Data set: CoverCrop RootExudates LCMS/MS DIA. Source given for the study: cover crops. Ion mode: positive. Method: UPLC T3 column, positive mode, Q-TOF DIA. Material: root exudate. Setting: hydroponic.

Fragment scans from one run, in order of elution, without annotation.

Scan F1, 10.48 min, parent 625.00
425.215 : 100 | 341.267 : 37 | 473.345 : 37 | 517.370 : 34 | 561.397 : 26 |
429.319 : 24 | 279.094 : 22 | 367.199 : 22 | 365.193 : 21 | 426.218 : 21 |
201.047 : 19 | 605.423 : 19 | 98.962 : 19 | 98.984 : 17 | 455.240 : 15 |
100.076 : 12 | 376.319 : 11 | 84.960 : 11 | 518.375 : 9 | 355.282 : 8 |
474.348 : 8 | 248.144 : 8 | 100.958 : 8 | 301.075 : 8 | 562.402 : 7 |
385.291 : 7 | 311.255 : 7 | 69.994 : 7 | 95.085 : 6 | 124.964 : 6 |
133.084 : 6 | 342.270 : 6 | 606.428 : 6 | 124.087 : 6 | 319.222 : 6 |
133.092 : 6

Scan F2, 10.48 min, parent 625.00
425.215 : 100 | 341.266 : 74 | 517.371 : 51 | 473.345 : 49 | 561.398 : 43 |
279.094 : 34 | 98.962 : 31 | 429.318 : 30 | 605.422 : 30 | 201.047 : 29 |
367.198 : 28 | 376.319 : 24 | 98.985 : 23 | 455.241 : 23 | 365.194 : 22 |
426.219 : 18 | 133.087 : 16 | 100.076 : 16 | 84.960 : 15 | 342.270 : 14 |
100.957 : 12 | 355.282 : 12 | 311.256 : 12 | 518.374 : 12 | 562.400 : 12 |
301.075 : 11 | 248.144 : 10 | 124.087 : 10 | 385.292 : 10 | 124.965 : 9 |
474.348 : 9 | 95.086 : 9 | 606.427 : 9 | 319.224 : 9 | 582.557 : 9 |
69.994 : 8

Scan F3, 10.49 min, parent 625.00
341.267 : 100 | 425.215 : 71 | 517.371 : 49 | 473.345 : 46 | 561.398 : 42 |
279.094 : 38 | 201.047 : 37 | 605.424 : 35 | 367.199 : 31 | 429.319 : 31 |
376.319 : 30 | 98.961 : 29 | 582.556 : 27 | 455.242 : 25 | 98.984 : 24 |
100.076 : 19 | 342.270 : 19 | 84.960 : 17 | 133.086 : 14 | 365.194 : 14 |
311.255 : 14 | 385.293 : 14 | 355.282 : 13 | 301.075 : 13 | 426.216 : 13 |
518.375 : 13 | 124.965 : 12 | 562.402 : 12 | 100.958 : 12 | 124.087 : 12 |
606.427 : 11 | 583.562 : 11 | 474.349 : 10 | 95.086 : 10 | 69.994 : 9 |
248.144 : 9

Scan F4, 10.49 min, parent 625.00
341.267 : 100 | 582.558 : 51 | 473.346 : 37 | 561.398 : 36 | 201.047 : 36 |
517.372 : 35 | 376.319 : 35 | 279.093 : 33 | 605.424 : 32 | 425.214 : 31 |
98.962 : 27 | 429.319 : 27 | 367.199 : 26 | 98.985 : 23 | 342.270 : 20 |
583.560 : 18 | 455.241 : 18 | 100.077 : 16 | 84.960 : 14 | 301.077 : 13 |
311.255 : 13 | 355.283 : 13 | 100.958 : 12 | 133.087 : 12 | 518.377 : 10 |
385.292 : 10 | 124.088 : 10 | 319.226 : 9 | 606.430 : 9 | 562.401 : 9 |
377.323 : 9 | 124.965 : 8 | 69.995 : 8 | 365.194 : 8 | 264.176 : 8 |
474.348 : 7

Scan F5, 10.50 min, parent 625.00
341.266 : 100 | 582.557 : 83 | 376.319 : 48 | 517.371 : 37 | 561.397 : 35 |
279.093 : 31 | 201.046 : 31 | 98.961 : 30 | 605.424 : 30 | 473.344 : 29 |
583.560 : 29 | 429.319 : 26 | 367.200 : 25 | 98.984 : 20 | 342.270 : 17 |
84.960 : 16 | 100.076 : 16 | 425.214 : 15 | 455.241 : 15 | 385.293 : 13 |
311.255 : 13 | 133.086 : 13 | 355.282 : 13 | 100.957 : 12 | 377.322 : 10 |
124.087 : 10 | 301.076 : 10 | 518.375 : 9 | 319.224 : 9 | 95.086 : 9 |
562.401 : 9 | 606.428 : 8 | 374.304 : 8 | 399.308 : 8 | 474.348 : 7 |
124.964 : 7

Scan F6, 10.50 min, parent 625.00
582.557 : 100 | 341.266 : 85 | 376.319 : 58 | 279.094 : 35 | 583.561 : 35 |
201.047 : 30 | 473.347 : 29 | 517.371 : 29 | 561.398 : 29 | 98.962 : 27 |
605.422 : 24 | 367.200 : 24 | 429.319 : 23 | 385.292 : 18 | 98.984 : 18 |
100.076 : 17 | 84.960 : 16 | 311.256 : 15 | 133.087 : 15 | 342.271 : 13 |
355.282 : 13 | 301.076 : 12 | 377.323 : 12 | 124.088 : 11 | 455.241 : 10 |
100.957 : 10 | 319.225 : 10 | 562.401 : 9 | 425.215 : 9 | 124.965 : 9 |
69.994 : 9 | 95.086 : 8 | 604.540 : 8 | 399.308 : 7 | 606.428 : 7 |
518.374 : 7

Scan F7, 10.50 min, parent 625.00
582.557 : 100 | 376.318 : 72 | 341.267 : 61 | 583.560 : 37 | 279.094 : 33 |
201.047 : 31 | 98.962 : 27 | 605.425 : 25 | 561.396 : 24 | 517.372 : 24 |
367.200 : 23 | 385.292 : 23 | 473.345 : 23 | 429.319 : 22 | 98.985 : 20 |
100.076 : 18 | 355.282 : 17 | 377.322 : 15 | 84.960 : 14 | 311.254 : 13 |
301.077 : 13 | 133.087 : 10 | 342.271 : 10 | 100.958 : 10 | 124.087 : 9 |
604.540 : 9 | 124.965 : 8 | 319.223 : 8 | 518.374 : 7 | 95.086 : 7 |
606.428 : 7 | 455.242 : 7 | 69.993 : 7 | 399.308 : 7 | 443.336 : 7 |
280.097 : 7

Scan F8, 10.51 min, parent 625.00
376.319 : 100 | 582.557 : 93 | 341.266 : 42 | 279.094 : 37 | 385.292 : 35 |
201.047 : 32 | 583.560 : 31 | 98.962 : 29 | 605.423 : 25 | 429.319 : 24 |
367.199 : 24 | 561.398 : 23 | 517.371 : 23 | 473.345 : 21 | 377.322 : 21 |
355.282 : 20 | 100.076 : 18 | 98.984 : 17 | 84.960 : 15 | 311.255 : 14 |
133.088 : 12 | 301.075 : 12 | 100.957 : 12 | 95.086 : 11 | 124.087 : 10 |
124.965 : 10 | 109.103 : 9 | 319.225 : 8 | 69.994 : 8 | 604.540 : 8 |
386.296 : 8 | 81.070 : 7 | 518.375 : 7 | 562.399 : 7 | 606.428 : 7 |
342.269 : 7

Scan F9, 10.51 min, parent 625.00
376.319 : 100 | 582.557 : 56 | 385.292 : 44 | 279.094 : 29 | 201.047 : 26 |
98.962 : 26 | 341.266 : 24 | 377.321 : 23 | 429.319 : 19 | 583.560 : 18 |
355.281 : 18 | 367.200 : 16 | 561.398 : 16 | 473.344 : 16 | 98.984 : 15 |
517.369 : 15 | 605.425 : 14 | 100.076 : 14 | 311.254 : 12 | 84.960 : 11 |
301.076 : 11 | 124.965 : 9 | 100.957 : 9 | 95.086 : 9 | 386.296 : 8 |
124.087 : 8 | 133.086 : 8 | 443.337 : 7 | 319.226 : 7 | 109.102 : 7 |
319.301 : 6 | 69.994 : 6 | 81.071 : 6 | 399.310 : 6 | 305.244 : 5 |
604.539 : 5

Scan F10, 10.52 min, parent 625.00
376.319 : 100 | 385.292 : 53 | 582.557 : 35 | 279.094 : 25 | 98.962 : 24 |
201.047 : 23 | 377.321 : 21 | 355.284 : 20 | 429.319 : 19 | 341.267 : 15 |
367.200 : 15 | 473.344 : 14 | 100.076 : 13 | 583.560 : 13 | 98.985 : 13 |
605.423 : 12 | 84.960 : 12 | 517.373 : 11 | 386.296 : 10 | 561.399 : 10 |
311.256 : 10 | 100.958 : 9 | 301.077 : 8 | 95.086 : 8 | 124.087 : 7 |
319.224 : 7 | 124.965 : 7 | 133.087 : 7 | 109.101 : 6 | 511.402 : 6 |
319.299 : 6 | 69.993 : 6 | 81.070 : 5 | 305.247 : 5 | 399.306 : 5 |
292.265 : 5

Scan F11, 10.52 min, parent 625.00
376.318 : 100 | 385.292 : 70 | 279.094 : 26 | 355.282 : 23 | 377.321 : 23 |
98.961 : 22 | 429.319 : 22 | 201.046 : 21 | 582.556 : 19 | 473.345 : 15 |
386.295 : 14 | 100.076 : 14 | 367.199 : 13 | 517.372 : 12 | 561.398 : 11 |
311.254 : 11 | 98.985 : 11 | 341.265 : 10 | 301.076 : 10 | 605.423 : 10 |
100.958 : 9 | 84.959 : 9 | 95.086 : 8 | 124.087 : 8 | 124.965 : 7 |
109.102 : 6 | 319.223 : 6 | 133.087 : 6 | 583.560 : 6 | 297.240 : 6 |
69.993 : 6 | 511.400 : 6 | 292.265 : 5 | 319.300 : 5 | 280.097 : 5 |
91.054 : 5

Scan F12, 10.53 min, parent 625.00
376.318 : 100 | 385.292 : 85 | 355.282 : 28 | 429.318 : 27 | 279.094 : 25 |
98.961 : 24 | 201.047 : 22 | 377.322 : 22 | 386.295 : 16 | 582.557 : 15 |
473.344 : 15 | 367.199 : 14 | 100.076 : 12 | 311.255 : 12 | 98.984 : 11 |
84.960 : 11 | 517.370 : 11 | 341.267 : 9 | 100.957 : 9 | 301.076 : 9 |
124.087 : 9 | 561.397 : 9 | 605.422 : 9 | 297.240 : 9 | 69.994 : 8 |
124.964 : 8 | 95.086 : 8 | 109.102 : 6 | 319.224 : 6 | 443.332 : 6 |
319.300 : 6 | 474.352 : 5 | 430.323 : 5 | 91.055 : 5 | 292.263 : 5 |
121.102 : 5

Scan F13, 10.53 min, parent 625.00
385.293 : 100 | 376.319 : 88 | 429.319 : 38 | 279.095 : 32 | 355.283 : 32 |
98.961 : 27 | 201.047 : 26 | 386.297 : 21 | 377.322 : 20 | 473.346 : 15 |
100.076 : 14 | 367.200 : 14 | 297.240 : 14 | 84.960 : 13 | 517.372 : 13 |
301.076 : 12 | 311.255 : 12 | 341.267 : 11 | 124.087 : 11 | 100.958 : 11 |
95.086 : 10 | 98.985 : 10 | 124.965 : 10 | 430.321 : 9 | 582.559 : 9 |
561.398 : 9 | 605.426 : 9 | 319.223 : 7 | 474.351 : 7 | 399.309 : 7 |
292.266 : 7 | 69.994 : 7 | 109.102 : 7 | 133.087 : 7 | 229.142 : 6 |
280.098 : 6

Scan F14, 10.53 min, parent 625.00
385.293 : 100 | 376.319 : 78 | 429.318 : 56 | 355.282 : 39 | 279.094 : 36 |
201.047 : 34 | 98.961 : 32 | 386.295 : 20 | 297.240 : 19 | 473.344 : 19 |
100.076 : 19 | 367.200 : 16 | 377.322 : 16 | 98.985 : 15 | 84.960 : 14 |
311.255 : 14 | 301.076 : 14 | 430.322 : 13 | 517.372 : 12 | 100.958 : 11 |
124.087 : 11 | 561.397 : 11 | 341.265 : 10 | 124.965 : 9 | 95.086 : 9 |
319.225 : 9 | 399.307 : 8 | 133.086 : 8 | 292.264 : 8 | 356.286 : 8 |
474.352 : 8 | 229.142 : 7 | 305.246 : 7 | 605.425 : 7 | 531.259 : 7 |
69.994 : 7

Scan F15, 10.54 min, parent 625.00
385.292 : 100 | 429.318 : 93 | 376.319 : 59 | 355.282 : 49 | 279.094 : 48 |
201.046 : 40 | 98.962 : 40 | 297.240 : 28 | 473.344 : 24 | 100.076 : 22 |
84.960 : 21 | 430.322 : 19 | 367.198 : 19 | 301.076 : 18 | 386.296 : 18 |
100.958 : 16 | 311.255 : 16 | 517.370 : 16 | 98.984 : 15 | 315.196 : 14 |
561.399 : 13 | 377.322 : 12 | 124.087 : 12 | 124.966 : 12 | 341.265 : 12 |
248.143 : 12 | 319.224 : 11 | 95.086 : 10 | 69.994 : 10 | 605.424 : 10 |
305.245 : 10 | 356.285 : 10 | 399.307 : 9 | 531.257 : 9 | 474.352 : 9 |
280.098 : 8

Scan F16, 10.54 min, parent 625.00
429.319 : 100 | 385.293 : 66 | 355.282 : 44 | 279.094 : 40 | 201.047 : 38 |
98.962 : 35 | 376.320 : 35 | 297.241 : 24 | 473.345 : 24 | 430.323 : 20 |
100.076 : 19 | 84.960 : 17 | 248.144 : 16 | 315.197 : 16 | 301.075 : 15 |
311.255 : 15 | 367.200 : 14 | 517.372 : 13 | 100.957 : 13 | 98.984 : 12 |
531.257 : 11 | 124.087 : 11 | 399.308 : 11 | 386.295 : 11 | 319.225 : 10 |
124.964 : 9 | 479.263 : 9 | 561.397 : 9 | 474.352 : 9 | 605.423 : 9 |
292.264 : 8 | 69.994 : 8 | 305.246 : 8 | 356.286 : 8 | 95.086 : 8 |
341.264 : 8

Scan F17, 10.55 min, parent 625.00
429.319 : 100 | 355.282 : 38 | 385.292 : 36 | 279.094 : 31 | 201.047 : 31 |
473.344 : 28 | 98.962 : 28 | 430.322 : 21 | 376.318 : 21 | 297.241 : 20 |
248.144 : 19 | 315.195 : 17 | 100.076 : 16 | 84.960 : 13 | 311.255 : 13 |
367.200 : 13 | 301.075 : 12 | 517.369 : 12 | 100.957 : 11 | 124.087 : 10 |
319.225 : 10 | 98.984 : 9 | 399.308 : 9 | 531.259 : 9 | 474.352 : 9 |
69.994 : 8 | 95.086 : 8 | 561.397 : 8 | 124.965 : 7 | 305.246 : 7 |
386.295 : 7 | 479.262 : 7 | 356.286 : 7 | 229.143 : 6 | 605.423 : 6 |
292.263 : 6

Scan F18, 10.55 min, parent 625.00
429.319 : 100 | 473.346 : 35 | 355.283 : 33 | 279.094 : 31 | 201.047 : 29 |
98.962 : 25 | 297.240 : 23 | 385.293 : 22 | 248.144 : 21 | 430.322 : 21 |
376.318 : 19 | 100.076 : 16 | 315.196 : 15 | 517.373 : 13 | 84.960 : 13 |
301.075 : 12 | 98.985 : 11 | 367.200 : 10 | 399.309 : 10 | 474.351 : 10 |
124.087 : 10 | 311.255 : 10 | 531.256 : 9 | 100.957 : 9 | 319.224 : 8 |
305.247 : 8 | 124.965 : 8 | 95.085 : 7 | 479.264 : 7 | 561.395 : 7 |
356.286 : 7 | 69.994 : 7 | 133.086 : 6 | 229.141 : 6 | 280.098 : 6 |
298.247 : 6

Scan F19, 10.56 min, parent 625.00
429.319 : 100 | 473.345 : 46 | 355.283 : 35 | 279.094 : 32 | 201.047 : 29 |
98.962 : 28 | 248.143 : 26 | 430.324 : 22 | 376.320 : 21 | 297.241 : 19 |
315.195 : 17 | 100.076 : 16 | 385.292 : 16 | 517.372 : 15 | 84.960 : 14 |
474.349 : 13 | 399.308 : 13 | 301.076 : 12 | 311.256 : 12 | 367.200 : 12 |
100.957 : 12 | 124.087 : 10 | 531.260 : 10 | 319.223 : 9 | 124.965 : 8 |
98.984 : 8 | 479.264 : 8 | 561.398 : 8 | 95.086 : 7 | 133.086 : 7 |
69.994 : 6 | 305.247 : 6 | 356.287 : 6 | 605.425 : 6 | 280.098 : 6 |
292.264 : 6

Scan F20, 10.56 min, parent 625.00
429.318 : 100 | 473.345 : 66 | 355.282 : 39 | 248.144 : 35 | 279.094 : 34 |
201.047 : 34 | 98.962 : 33 | 517.371 : 24 | 376.319 : 24 | 474.351 : 23 |
430.322 : 21 | 297.241 : 20 | 100.076 : 19 | 315.196 : 17 | 84.960 : 17 |
399.308 : 15 | 385.292 : 13 | 311.256 : 13 | 301.076 : 13 | 100.958 : 13 |
479.262 : 12 | 367.201 : 11 | 531.260 : 11 | 561.398 : 10 | 124.087 : 10 |
124.965 : 10 | 319.224 : 10 | 98.985 : 9 | 69.994 : 9 | 95.087 : 8 |
518.375 : 8 | 292.264 : 7 | 443.334 : 7 | 249.147 : 7 | 133.086 : 7 |
356.284 : 7

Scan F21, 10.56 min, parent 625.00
429.319 : 100 | 473.345 : 96 | 279.094 : 50 | 355.282 : 46 | 201.046 : 43 |
98.962 : 42 | 248.144 : 42 | 517.371 : 37 | 376.318 : 31 | 474.350 : 30 |
399.309 : 22 | 100.076 : 22 | 297.240 : 22 | 430.321 : 20 | 84.960 : 19 |
301.076 : 18 | 561.399 : 15 | 531.258 : 15 | 315.196 : 15 | 479.261 : 15 |
385.294 : 15 | 100.957 : 15 | 311.255 : 14 | 124.966 : 14 | 319.224 : 14 |
98.984 : 13 | 367.202 : 12 | 124.086 : 11 | 356.287 : 10 | 518.374 : 10 |
69.993 : 10 | 443.336 : 10 | 305.247 : 9 | 95.086 : 9 | 582.559 : 9 |
249.148 : 9

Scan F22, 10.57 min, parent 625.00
473.345 : 100 | 429.319 : 75 | 517.373 : 48 | 355.283 : 42 | 98.962 : 40 |
279.094 : 39 | 201.047 : 39 | 248.144 : 36 | 474.350 : 30 | 399.308 : 23 |
100.076 : 22 | 376.319 : 22 | 561.398 : 20 | 84.960 : 17 | 301.076 : 16 |
124.088 : 16 | 297.240 : 16 | 311.255 : 15 | 430.322 : 15 | 100.957 : 15 |
479.263 : 14 | 531.260 : 14 | 319.224 : 12 | 249.150 : 11 | 124.965 : 11 |
98.984 : 11 | 518.375 : 11 | 367.199 : 10 | 385.290 : 10 | 605.424 : 10 |
133.086 : 10 | 443.335 : 10 | 69.993 : 9 | 305.246 : 9 | 315.195 : 9 |
95.086 : 8

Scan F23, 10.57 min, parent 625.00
473.345 : 100 | 517.371 : 61 | 429.319 : 54 | 355.283 : 49 | 279.095 : 44 |
201.047 : 40 | 98.962 : 39 | 248.144 : 36 | 474.350 : 31 | 561.398 : 27 |
399.309 : 22 | 100.076 : 22 | 84.960 : 19 | 479.266 : 17 | 376.319 : 17 |
518.375 : 16 | 100.957 : 15 | 124.088 : 14 | 301.075 : 14 | 531.260 : 14 |
69.995 : 13 | 605.423 : 13 | 367.202 : 13 | 124.965 : 12 | 311.256 : 12 |
443.336 : 11 | 297.241 : 11 | 385.292 : 10 | 319.224 : 10 | 133.086 : 10 |
430.323 : 10 | 305.246 : 9 | 98.984 : 9 | 229.142 : 9 | 249.148 : 8 |
562.404 : 8

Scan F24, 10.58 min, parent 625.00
473.345 : 100 | 517.371 : 73 | 355.282 : 54 | 429.319 : 49 | 279.094 : 49 |
98.962 : 44 | 561.399 : 43 | 201.047 : 42 | 248.144 : 35 | 474.351 : 34 |
100.076 : 28 | 399.309 : 24 | 84.960 : 23 | 301.077 : 21 | 518.373 : 20 |
605.423 : 16 | 479.264 : 16 | 319.225 : 15 | 100.957 : 15 | 531.260 : 15 |
124.087 : 15 | 443.334 : 14 | 311.254 : 13 | 376.319 : 13 | 124.965 : 13 |
385.293 : 13 | 69.995 : 13 | 133.086 : 11 | 305.247 : 11 | 367.199 : 11 |
430.322 : 11 | 292.265 : 10 | 98.984 : 10 | 562.401 : 9 | 282.223 : 9 |
356.287 : 9

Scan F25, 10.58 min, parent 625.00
517.371 : 100 | 473.345 : 95 | 355.282 : 69 | 279.094 : 68 | 561.398 : 66 |
98.962 : 58 | 201.047 : 58 | 429.319 : 47 | 474.353 : 42 | 605.424 : 35 |
248.144 : 33 | 399.308 : 29 | 100.076 : 29 | 518.376 : 27 | 479.265 : 25 |
301.076 : 24 | 100.957 : 23 | 84.960 : 23 | 443.337 : 21 | 311.255 : 21 |
124.087 : 20 | 305.248 : 18 | 385.293 : 18 | 124.965 : 17 | 319.224 : 17 |
562.402 : 16 | 69.994 : 16 | 133.086 : 15 | 531.255 : 15 | 367.202 : 14 |
292.264 : 14 | 98.984 : 14 | 262.177 : 14 | 282.223 : 13 | 356.286 : 12 |
95.086 : 12

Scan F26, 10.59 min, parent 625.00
517.371 : 100 | 561.397 : 79 | 355.282 : 68 | 473.344 : 68 | 279.095 : 66 |
98.962 : 58 | 201.047 : 55 | 605.424 : 45 | 429.318 : 37 | 474.353 : 37 |
399.309 : 33 | 100.076 : 30 | 84.960 : 26 | 301.076 : 26 | 479.265 : 26 |
518.375 : 25 | 248.144 : 25 | 100.957 : 23 | 443.334 : 20 | 562.400 : 20 |
69.994 : 18 | 124.965 : 18 | 133.088 : 18 | 311.256 : 16 | 262.178 : 16 |
124.087 : 16 | 606.427 : 15 | 305.247 : 15 | 385.292 : 14 | 319.224 : 13 |
531.258 : 13 | 367.200 : 12 | 282.223 : 12 | 356.285 : 12 | 95.086 : 12 |
229.142 : 11

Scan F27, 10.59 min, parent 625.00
517.371 : 100 | 561.398 : 99 | 279.094 : 84 | 355.283 : 83 | 605.424 : 77 |
201.047 : 71 | 98.962 : 69 | 473.345 : 63 | 474.352 : 45 | 429.319 : 43 |
100.076 : 43 | 399.310 : 38 | 301.076 : 32 | 84.960 : 32 | 479.263 : 29 |
262.178 : 27 | 100.957 : 27 | 124.087 : 25 | 518.376 : 24 | 443.334 : 24 |
562.401 : 24 | 124.965 : 23 | 133.087 : 23 | 606.428 : 22 | 311.255 : 21 |
248.143 : 21 | 69.994 : 20 | 319.224 : 18 | 292.265 : 18 | 305.246 : 18 |
95.086 : 17 | 282.222 : 17 | 385.294 : 16 | 229.142 : 15 | 531.261 : 14 |
109.102 : 14

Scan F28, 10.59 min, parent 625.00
561.397 : 100 | 517.370 : 84 | 605.423 : 82 | 279.094 : 81 | 355.282 : 79 |
98.962 : 75 | 201.046 : 69 | 473.346 : 51 | 474.355 : 47 | 429.319 : 46 |
100.076 : 42 | 399.308 : 38 | 84.960 : 33 | 479.261 : 30 | 100.957 : 30 |
562.401 : 28 | 124.087 : 27 | 262.177 : 27 | 301.075 : 27 | 443.334 : 26 |
606.428 : 26 | 124.965 : 23 | 133.086 : 22 | 319.225 : 21 | 518.374 : 20 |
305.245 : 19 | 69.995 : 18 | 311.255 : 17 | 282.220 : 17 | 248.144 : 15 |
95.085 : 15 | 98.985 : 15 | 367.200 : 15 | 385.290 : 14 | 280.096 : 14 |
229.140 : 13

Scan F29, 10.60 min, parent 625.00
605.424 : 100 | 561.397 : 96 | 201.046 : 89 | 279.094 : 86 | 98.962 : 86 |
355.282 : 84 | 517.370 : 67 | 429.319 : 48 | 100.076 : 48 | 473.345 : 41 |
100.957 : 34 | 399.307 : 34 | 84.960 : 33 | 474.353 : 32 | 606.429 : 30 |
443.334 : 29 | 301.076 : 29 | 262.178 : 28 | 133.086 : 27 | 124.965 : 27 |
479.264 : 26 | 562.402 : 26 | 124.087 : 25 | 319.225 : 24 | 305.246 : 23 |
69.994 : 22 | 311.254 : 22 | 282.223 : 20 | 487.361 : 20 | 385.292 : 20 |
95.086 : 18 | 304.263 : 18 | 292.264 : 17 | 518.374 : 16 | 455.336 : 16 |
91.055 : 15

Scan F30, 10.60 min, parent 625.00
201.047 : 100 | 605.422 : 99 | 279.094 : 99 | 98.962 : 92 | 355.282 : 89 |
561.396 : 82 | 517.372 : 55 | 100.076 : 51 | 473.346 : 47 | 399.308 : 44 |
100.958 : 44 | 429.318 : 41 | 84.960 : 39 | 479.265 : 35 | 301.076 : 35 |
124.088 : 33 | 606.426 : 33 | 443.334 : 33 | 133.086 : 32 | 305.246 : 28 |
124.965 : 28 | 474.353 : 27 | 292.265 : 25 | 69.994 : 24 | 385.292 : 23 |
319.224 : 23 | 280.099 : 23 | 282.223 : 22 | 562.403 : 22 | 487.360 : 21 |
311.255 : 21 | 262.180 : 20 | 229.142 : 19 | 177.114 : 19 | 95.086 : 18 |
98.984 : 17
